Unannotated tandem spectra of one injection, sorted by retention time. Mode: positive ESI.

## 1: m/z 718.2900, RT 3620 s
strong (>30%): 184.063 577.585
medium (5-30%): 392.399 393.411 478.481 509.834 610.694 662.540 699.714 700.774

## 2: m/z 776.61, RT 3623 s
strong (>30%): 184.066 733.558
medium (5-30%): 392.269 591.567 635.592 758.680
weak (<5%): 185.007 385.268 390.346 653.580

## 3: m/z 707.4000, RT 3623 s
strong (>30%): 322.009 351.391 690.232
medium (5-30%): 184.069 333.322 651.574 688.721
weak (<5%): 350.423

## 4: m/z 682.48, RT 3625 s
strong (>30%): 297.278 311.293 312.297
medium (5-30%): 95.085 241.830 283.262 313.298 376.259 395.349 656.599

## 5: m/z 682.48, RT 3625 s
strong (>30%): 297.173 311.311 312.290 395.390 396.385 664.704 665.603
medium (5-30%): 313.311 341.240 646.649

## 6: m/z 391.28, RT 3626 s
strong (>30%): 113.125 149.044 279.125
medium (5-30%): 95.082 167.016 261.121 292.310 293.322 317.229 373.305

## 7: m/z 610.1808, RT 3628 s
strong (>30%): 221.084 355.069
medium (5-30%): 149.044 239.094 266.998 281.050 285.009 299.061 400.983 415.035

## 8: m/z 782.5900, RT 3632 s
strong (>30%): 390.363 391.336 392.310 641.596
medium (5-30%): 393.309 394.299 764.702
weak (<5%): 365.292 723.613 763.788

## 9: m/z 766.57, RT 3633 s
strong (>30%): 406.355
medium (5-30%): 361.318 378.294 392.403 625.653 748.762
weak (<5%): 184.063 308.332 389.388 484.401

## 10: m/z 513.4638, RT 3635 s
strong (>30%): 201.117
medium (5-30%): 173.079 202.112 219.100 495.487 496.484
weak (<5%): 243.214 457.371 458.287 478.543

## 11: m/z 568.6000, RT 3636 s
strong (>30%): 300.373 550.651
medium (5-30%): 267.320 268.338 301.360 312.354 549.668 551.618
weak (<5%): 532.655

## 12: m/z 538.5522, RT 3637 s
strong (>30%): 239.236 267.267
medium (5-30%): 323.330 538.552
weak (<5%): 95.085 183.174 211.205 272.294 300.325 520.543

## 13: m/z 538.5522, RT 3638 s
strong (>30%): 239.260 267.288
medium (5-30%): 272.302 300.332 323.358 520.695
weak (<5%): 183.207 239.883 282.313 295.336

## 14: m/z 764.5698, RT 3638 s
strong (>30%): 102.127 184.073
medium (5-30%): 185.076
weak (<5%): 186.077 292.298 293.300 294.314 295.319 579.531

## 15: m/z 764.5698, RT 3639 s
strong (>30%): 184.077 579.582
medium (5-30%): 185.047 721.641 746.697
weak (<5%): 292.340 295.369 663.594 745.883 747.735

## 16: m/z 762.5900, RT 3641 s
strong (>30%): 184.029
medium (5-30%): 294.320 577.541 621.617
weak (<5%): 185.022 292.278 619.638 620.600 638.709 744.762

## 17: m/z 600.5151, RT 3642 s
strong (>30%): 383.308 439.365
medium (5-30%): 411.354
weak (<5%): 355.299 383.920 440.004 582.607 583.531

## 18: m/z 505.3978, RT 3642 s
strong (>30%): 487.536
medium (5-30%): 123.108 179.198 267.224 309.346 323.327 421.476 449.535 469.517 486.678

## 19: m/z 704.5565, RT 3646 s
strong (>30%): 392.304
medium (5-30%): 313.281 686.621
weak (<5%): 364.274

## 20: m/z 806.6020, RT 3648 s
strong (>30%): 389.339 390.288 418.335
medium (5-30%): 416.410 665.598 788.608
weak (<5%): 391.421 444.340 512.310

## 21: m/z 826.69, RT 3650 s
strong (>30%): 184.093
medium (5-30%): 185.057 641.681 685.695 767.648 808.762
weak (<5%): 186.049 307.338 684.753 783.641

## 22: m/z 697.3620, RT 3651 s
strong (>30%): 323.317 680.341
medium (5-30%): 340.008 679.685
weak (<5%): 678.120 678.827

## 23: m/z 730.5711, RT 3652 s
strong (>30%): 364.281 367.338 392.299 418.337
medium (5-30%): 313.314 339.325 712.650
weak (<5%): 266.333 364.946 446.382

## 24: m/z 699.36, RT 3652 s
strong (>30%): 323.361 325.386 681.714 682.486
medium (5-30%): 305.324 340.080 342.133 475.378 568.675 680.591

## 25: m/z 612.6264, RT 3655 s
strong (>30%): 594.638
medium (5-30%): 296.325 357.072 454.462 468.480 482.527 496.510 510.555 524.576 538.565

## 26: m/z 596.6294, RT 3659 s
strong (>30%): 596.631
medium (5-30%): 578.622
weak (<5%): 268.299 296.330 312.325 324.361 340.356 368.387 560.612 579.627

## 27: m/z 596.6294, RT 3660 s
strong (>30%): 578.613 579.617
medium (5-30%): 340.341 560.647 561.615

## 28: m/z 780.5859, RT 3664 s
strong (>30%): 389.350 392.250
medium (5-30%): 639.555 762.607
weak (<5%): 294.344 390.303 393.036

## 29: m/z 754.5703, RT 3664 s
strong (>30%): 392.274
medium (5-30%): 363.305 364.272 736.591
weak (<5%): 392.974 613.568

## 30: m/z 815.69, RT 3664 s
strong (>30%): 184.048
medium (5-30%): 185.054 186.060 630.615 797.763
weak (<5%): 629.644

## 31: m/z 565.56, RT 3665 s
strong (>30%): 281.294 282.278 299.305 309.326 310.309 327.336 565.566
weak (<5%): 267.268 547.556

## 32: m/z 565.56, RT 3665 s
strong (>30%): 309.370 327.371
medium (5-30%): 282.309 299.367 310.318 547.646 548.644
weak (<5%): 267.262 509.471 546.823

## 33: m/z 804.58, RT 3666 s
strong (>30%): 184.073 385.272
medium (5-30%): 164.008 185.076 186.077 322.346 420.322 760.532 761.538
weak (<5%): 119.085

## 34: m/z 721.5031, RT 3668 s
strong (>30%): 184.114 663.444 703.961
medium (5-30%): 310.294 422.344 475.327 561.715 580.771 665.474 675.681

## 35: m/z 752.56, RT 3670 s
strong (>30%): 392.311 709.613
medium (5-30%): 184.054 361.264 364.312 389.337 611.665 696.652 734.712
weak (<5%): 390.280

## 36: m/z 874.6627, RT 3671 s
strong (>30%): 184.033 689.683
medium (5-30%): 733.614 815.652
weak (<5%): 564.544 688.695 691.655 814.684 856.894

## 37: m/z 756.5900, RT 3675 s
strong (>30%): 390.306 418.347 615.631
medium (5-30%): 339.301 364.306 367.352 392.302 393.328 446.377 738.660

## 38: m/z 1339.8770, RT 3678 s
strong (>30%): 774.718 1118.893 1321.975
medium (5-30%): 632.697 650.720 772.643 956.991 974.843 1136.764 1177.725

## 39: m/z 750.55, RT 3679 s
strong (>30%): 184.040
medium (5-30%): 185.047 186.053 364.372 390.257 626.659 732.655
weak (<5%): 387.385 649.709 733.696

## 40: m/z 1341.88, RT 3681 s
strong (>30%): 748.630 774.862 874.819 1120.550 1324.074
medium (5-30%): 568.568 775.749 776.835 959.002 1307.081

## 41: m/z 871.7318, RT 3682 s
strong (>30%): 686.681 812.679 813.664
medium (5-30%): 685.746 688.714 811.919 853.905
weak (<5%): 689.635 773.788 835.928

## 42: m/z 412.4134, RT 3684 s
strong (>30%): 384.444
weak (<5%): 385.157

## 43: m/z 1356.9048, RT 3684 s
strong (>30%): 760.735 772.821 773.791 788.921 790.874 791.795 800.615 813.845 888.796 889.723

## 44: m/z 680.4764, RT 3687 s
strong (>30%): 624.423 662.672 663.628
medium (5-30%): 311.337 568.322 595.764 619.631 622.659 623.592 645.709

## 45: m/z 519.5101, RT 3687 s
strong (>30%): 95.085 97.101 109.101 111.116 123.116 137.132 151.148 179.179 183.137 501.500

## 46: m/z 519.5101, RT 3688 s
strong (>30%): 501.538
medium (5-30%): 323.319 337.319 351.328 365.345 379.373 393.379 407.370 421.412 435.440

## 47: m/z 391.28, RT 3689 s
strong (>30%): 149.035 279.157
medium (5-30%): 113.132 167.056 261.132 294.353
weak (<5%): 373.379

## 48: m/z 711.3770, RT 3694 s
strong (>30%): 337.323 694.354
medium (5-30%): 339.973 655.531 692.780 693.726
weak (<5%): 342.335 370.363 565.599 587.761

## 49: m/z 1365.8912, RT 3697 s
strong (>30%): 1365.873
medium (5-30%): 998.734 999.742
weak (<5%): 184.074 987.479 997.729 1000.728 1160.821 1161.773 1162.826

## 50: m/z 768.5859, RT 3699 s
strong (>30%): 377.358 378.277 392.288
medium (5-30%): 391.357 406.284 627.547 750.622
weak (<5%): 184.051 280.317 363.304

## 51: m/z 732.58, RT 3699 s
strong (>30%): 184.073
medium (5-30%): 339.288 340.291 341.294 368.323 591.568
weak (<5%): 97.101 367.319 369.325 393.294

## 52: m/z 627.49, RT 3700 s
strong (>30%): 515.362
medium (5-30%): 459.300 571.425
weak (<5%): 264.268 627.482

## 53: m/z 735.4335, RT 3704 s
strong (>30%): 184.036 361.392 379.348 718.337
medium (5-30%): 321.992 717.012
weak (<5%): 185.085 593.709 594.694 716.117

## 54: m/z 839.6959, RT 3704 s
strong (>30%): 184.055 468.573 469.557
medium (5-30%): 470.543 654.650 779.738 780.698 821.793
weak (<5%): 370.437 656.727

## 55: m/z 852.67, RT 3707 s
strong (>30%): 184.059
medium (5-30%): 185.041 186.024 468.536 469.505 711.641 793.578
weak (<5%): 667.673 792.593 834.855

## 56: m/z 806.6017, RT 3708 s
strong (>30%): 361.273 446.338
medium (5-30%): 91.054 95.085 119.085 133.101 203.179 348.362 387.288 415.320

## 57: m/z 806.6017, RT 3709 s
strong (>30%): 446.389
medium (5-30%): 361.312 392.318 420.364 665.651 788.686
weak (<5%): 387.334 415.350 447.054

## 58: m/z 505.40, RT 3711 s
strong (>30%): 487.545
medium (5-30%): 109.150 123.133 137.178 151.132 165.203 193.216 447.541 486.540 488.539

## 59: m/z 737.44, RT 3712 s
strong (>30%): 361.416 379.389 380.422 381.393 720.294
medium (5-30%): 322.041 324.117 362.447 363.419 718.951

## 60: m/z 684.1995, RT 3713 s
strong (>30%): 221.084 341.017 355.069 359.027 429.087
medium (5-30%): 149.044 225.042 281.050 285.009 400.983

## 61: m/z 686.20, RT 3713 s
strong (>30%): 149.044 221.084 341.016 342.017 343.014 355.069 357.066 359.027 361.025 431.085

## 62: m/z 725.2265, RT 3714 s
strong (>30%): 364.316 365.287 668.651 669.589 706.864 707.745 708.680
medium (5-30%): 361.283 362.282 667.716

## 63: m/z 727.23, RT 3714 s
strong (>30%): 388.361 475.262 596.520 670.724 708.866 709.730
medium (5-30%): 419.269 586.698 625.722 718.577

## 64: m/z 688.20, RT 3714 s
strong (>30%): 149.044 221.083 223.080 225.043 342.017 343.014 344.014 345.011 357.066 361.025

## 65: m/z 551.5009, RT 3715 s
strong (>30%): 239.257 495.332
medium (5-30%): 123.143 151.181 221.217 312.364 496.359 532.628 533.641 534.618

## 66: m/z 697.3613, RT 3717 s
strong (>30%): 323.328 340.091 641.511 679.825 680.460
medium (5-30%): 566.586 678.669
weak (<5%): 624.672 639.652 640.643

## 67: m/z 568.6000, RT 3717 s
strong (>30%): 300.325 568.600
medium (5-30%): 267.267 268.271
weak (<5%): 97.101 272.294 296.330 301.328 312.325 550.590

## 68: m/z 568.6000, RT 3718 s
strong (>30%): 300.337
medium (5-30%): 267.298 268.290 301.269 549.600 550.611
weak (<5%): 269.299 282.351 328.382 551.561

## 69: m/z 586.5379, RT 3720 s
strong (>30%): 313.302 408.470 551.556 568.603 569.503
medium (5-30%): 264.267 357.381 523.716 530.581 567.835

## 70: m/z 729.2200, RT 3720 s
strong (>30%): 710.792 711.827
medium (5-30%): 364.272 371.940 612.685 669.683 670.609 671.742 673.686 693.795

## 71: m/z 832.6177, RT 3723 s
strong (>30%): 387.288
medium (5-30%): 91.054 95.085 119.085 133.101 184.073 348.361 361.272 446.338 472.353

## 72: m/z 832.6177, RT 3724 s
strong (>30%): 446.327 472.384
medium (5-30%): 361.294 387.299 418.323 691.595 814.682
weak (<5%): 444.316 473.031

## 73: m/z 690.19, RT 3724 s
strong (>30%): 151.041 223.080 343.014 344.014 345.011 357.066 359.062 361.025 362.024 363.022

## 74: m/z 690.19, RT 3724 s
strong (>30%): 431.063 432.082 433.071 434.085 435.065 633.490 634.480
medium (5-30%): 357.067 359.161 672.777

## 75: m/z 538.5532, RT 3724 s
strong (>30%): 239.236 267.267 520.540
medium (5-30%): 95.085 97.101 109.100 123.116 183.174 254.283 282.315

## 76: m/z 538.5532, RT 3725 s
strong (>30%): 503.614 520.637 521.554
medium (5-30%): 123.139 239.273 254.292 267.306 272.342 300.304 485.552

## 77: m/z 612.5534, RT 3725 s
strong (>30%): 264.268 324.361 384.382 412.414 440.444 454.460 482.491 496.507 566.585 594.617

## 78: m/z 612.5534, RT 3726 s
strong (>30%): 313.270 339.240 577.562 594.672 595.528
medium (5-30%): 264.254 352.383 412.435 440.460 482.523

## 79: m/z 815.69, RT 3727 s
strong (>30%): 184.016
medium (5-30%): 185.053 186.084 630.586 797.674

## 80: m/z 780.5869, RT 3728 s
strong (>30%): 420.350
medium (5-30%): 361.315 389.353 392.309 762.700
weak (<5%): 420.996 639.596

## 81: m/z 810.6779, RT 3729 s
strong (>30%): 792.708
medium (5-30%): 184.078 630.632 648.619 669.629 750.609 751.600 792.070
weak (<5%): 468.532 793.540

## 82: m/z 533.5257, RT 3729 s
strong (>30%): 95.085 109.101 113.059 123.116 137.096 137.132 151.148
medium (5-30%): 97.101 123.080 151.111

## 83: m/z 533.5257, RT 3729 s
strong (>30%): 515.537
medium (5-30%): 281.242 295.240 309.285 323.325 337.314 351.338 365.316 407.391 449.457

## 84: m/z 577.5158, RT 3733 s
strong (>30%): 95.085 97.101 109.101 577.516
medium (5-30%): 111.116 121.101 123.116 135.116 239.236 265.252

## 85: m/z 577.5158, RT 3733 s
strong (>30%): 239.255 265.282 559.642
medium (5-30%): 247.262 313.341 321.296 503.540 521.469 541.614 558.598

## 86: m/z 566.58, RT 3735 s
strong (>30%): 267.292 548.672
medium (5-30%): 300.372 310.355 510.383 549.625
weak (<5%): 268.310 296.354 440.274 537.637

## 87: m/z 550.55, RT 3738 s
strong (>30%): 533.531
medium (5-30%): 137.113 211.145 239.248 267.231 495.346 532.634
weak (<5%): 123.077 221.277 518.583

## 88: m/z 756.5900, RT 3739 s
strong (>30%): 364.262 392.275 738.588
medium (5-30%): 365.278 390.279 393.297 420.331 444.312 446.352 615.587

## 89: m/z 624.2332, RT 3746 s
strong (>30%): 149.044 221.083 225.042 281.050 295.102
medium (5-30%): 147.065 207.032 239.094 299.061 369.120

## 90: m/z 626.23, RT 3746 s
strong (>30%): 149.044 221.083 223.080 225.042 239.094
medium (5-30%): 207.032 222.084 227.038 281.050 295.102

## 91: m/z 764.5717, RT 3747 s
strong (>30%): 184.073 467.347 491.376 575.501 579.617
medium (5-30%): 255.232 294.321 729.733 746.719 747.807

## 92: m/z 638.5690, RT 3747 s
strong (>30%): 310.309 311.314 353.351 354.358 371.362 372.365 620.620
medium (5-30%): 283.262 355.339 424.414

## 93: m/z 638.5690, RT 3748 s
strong (>30%): 339.332 620.711 621.621
medium (5-30%): 353.387 354.405 603.619
weak (<5%): 311.338 372.409 383.176 424.494

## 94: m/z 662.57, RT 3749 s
strong (>30%): 341.361 645.620
medium (5-30%): 269.258 287.261 361.269 627.614 644.947

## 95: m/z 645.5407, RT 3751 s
strong (>30%): 287.236 341.306 627.584
medium (5-30%): 189.227 203.150 259.227 269.179 361.259
weak (<5%): 343.363 589.400

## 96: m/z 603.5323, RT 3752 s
strong (>30%): 264.292 265.249 584.625 585.603
medium (5-30%): 236.243 247.243 321.282 339.283 529.504 547.504

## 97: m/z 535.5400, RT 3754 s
strong (>30%): 517.488
medium (5-30%): 267.242 284.272 479.405 499.503
weak (<5%): 123.071 137.089 268.292 459.499 477.508

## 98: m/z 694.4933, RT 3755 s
strong (>30%): 676.686 677.609
medium (5-30%): 309.353 323.399 620.619 634.755 636.649 638.400 659.669 675.844

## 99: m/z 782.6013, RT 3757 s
strong (>30%): 392.337
medium (5-30%): 364.330 641.635 764.657
weak (<5%): 294.357 390.339 393.007 419.388 420.363 470.351

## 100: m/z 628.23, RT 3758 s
strong (>30%): 341.315 611.104
medium (5-30%): 221.098 223.158 269.257 297.082 342.306 371.162 373.109 609.799

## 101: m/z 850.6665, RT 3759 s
strong (>30%): 184.013 709.680
medium (5-30%): 790.695 791.698
weak (<5%): 832.904

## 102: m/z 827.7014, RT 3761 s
strong (>30%): 184.051
medium (5-30%): 185.060 687.658 810.705
weak (<5%): 643.590 785.623

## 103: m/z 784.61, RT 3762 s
strong (>30%): 392.397 393.346 394.278 643.649
medium (5-30%): 184.078 391.462 765.807 766.720
weak (<5%): 365.310 421.361

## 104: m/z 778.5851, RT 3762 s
strong (>30%): 102.127
medium (5-30%): 184.073 365.341 387.288 389.304 654.609
weak (<5%): 95.085 121.100 392.290 653.599

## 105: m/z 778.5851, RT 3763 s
strong (>30%): 390.300 392.318 637.680 654.731 743.729 760.787
medium (5-30%): 387.397 418.334 593.634 653.760

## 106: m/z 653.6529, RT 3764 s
strong (>30%): 597.470 635.651
medium (5-30%): 595.645 636.655
weak (<5%): 341.284 369.340 541.441 598.536 625.700

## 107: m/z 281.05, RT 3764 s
strong (>30%): 281.050
weak (<5%): 150.026 265.019 266.019 266.999

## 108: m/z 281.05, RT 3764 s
strong (>30%): 206.151 207.182 263.267
medium (5-30%): 123.149 149.156 150.089 151.056 205.190 245.301
weak (<5%): 217.238

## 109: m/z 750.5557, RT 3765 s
strong (>30%): 184.052 364.272 390.277 694.578 732.740
medium (5-30%): 185.102 361.332 387.295 603.691 733.672

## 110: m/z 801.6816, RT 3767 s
strong (>30%): 183.998
medium (5-30%): 185.010 661.643 784.719
weak (<5%): 660.646 783.767

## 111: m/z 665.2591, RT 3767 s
strong (>30%): 496.266 497.270 552.329 553.333 608.392 609.394
medium (5-30%): 402.221 458.289 495.267 607.392

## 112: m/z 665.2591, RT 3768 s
strong (>30%): 608.518 609.480
medium (5-30%): 381.385 552.427 553.497 607.683 617.744 646.715 647.793 648.618

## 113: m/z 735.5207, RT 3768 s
strong (>30%): 184.073
medium (5-30%): 185.076
weak (<5%): 95.085 124.999 322.013

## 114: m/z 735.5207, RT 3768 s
strong (>30%): 184.042 321.986 379.334 718.221
medium (5-30%): 185.088 361.359 675.673 679.610 716.881
weak (<5%): 677.638

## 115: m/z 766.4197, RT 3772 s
strong (>30%): 184.073 294.314 295.317
medium (5-30%): 296.321 340.320
weak (<5%): 124.999 247.134 264.267 499.516 710.521

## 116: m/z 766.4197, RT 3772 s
strong (>30%): 184.120 340.365 625.627 710.668 723.655 748.784 749.692
medium (5-30%): 580.649 581.705 709.653

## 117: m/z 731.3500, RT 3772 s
strong (>30%): 731.353
medium (5-30%): 184.072 528.772
weak (<5%): 189.903 277.747 325.965 413.837 470.046 474.046 559.314

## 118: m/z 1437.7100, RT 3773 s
strong (>30%): 725.524 826.832 868.891 869.999 1420.051
medium (5-30%): 740.011 825.684 842.690 1278.972 1375.218

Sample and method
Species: Homo sapiens
Mass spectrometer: LTQ Orbitrap Velos
Preparation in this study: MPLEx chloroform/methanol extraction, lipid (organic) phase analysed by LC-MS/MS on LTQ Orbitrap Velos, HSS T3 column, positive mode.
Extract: MPLEx chloroform phase (lipids)
Treatment: mock infection
Method: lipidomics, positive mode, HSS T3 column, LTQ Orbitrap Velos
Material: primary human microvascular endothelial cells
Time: 48 h
Title: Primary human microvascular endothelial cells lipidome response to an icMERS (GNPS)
